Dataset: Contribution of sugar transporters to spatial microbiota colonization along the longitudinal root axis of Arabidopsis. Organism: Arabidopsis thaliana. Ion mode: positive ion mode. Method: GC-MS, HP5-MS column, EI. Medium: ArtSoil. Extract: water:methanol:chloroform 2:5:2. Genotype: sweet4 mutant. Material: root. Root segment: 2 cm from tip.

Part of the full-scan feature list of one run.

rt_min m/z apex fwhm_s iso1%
11.80 91.0 9.5e3 2 -
11.80 250.1 9.0e3 2 22
11.80 105.0 7.8e3 2 -
11.80 132.0 7.3e3 3 -
11.80 104.0 4.3e3 2 -
11.80 114.0 2.2e3 2 -
11.80 144.0 2.1e3 2 -
11.80 92.0 1.5e3 3 -
11.80 90.0 1.3e3 2 -
11.81 146.1 8.0e3 1 -
11.81 116.0 3.8e3 2 -
11.81 205.0 1.9e3 2 -
11.81 83.0 2.4e3 2 -
11.81 145.0 1.3e3 3 -
11.82 369.0 1.8e3 2 32
11.82 272.1 2.6e3 2 30
11.82 66.9 2.5e3 5 -
11.82 153.0 2.5e3 2 -
11.82 187.0 1.6e3 2 -
11.83 184.0 8.7e3 60 -
11.93 159.1 1.1e4 2 21
11.93 244.0 1.4e3 1 -
11.93 116.0 8.7e3 2 -
11.93 143.0 3.4e3 2 -
11.93 221.1 3.3e3 2 -
11.93 141.0 2.0e3 2 -
11.93 204.0 1.4e3 2 -
11.93 231.1 6.9e3 2 23
11.93 71.0 3.3e3 4 -
11.93 177.0 1.6e3 2 -
11.93 193.0 1.3e3 2 -
11.94 191.0 7.6e3 2 -
11.94 393.2 3.2e3 2 35
11.94 233.1 2.8e3 2 -
11.94 321.1 2.3e3 2 -
11.94 291.1 2.1e3 2 -
11.94 305.1 2.0e3 2 -
11.94 277.1 1.8e3 2 -
11.94 189.0 1.7e3 2 -
11.94 259.1 1.7e3 2 -
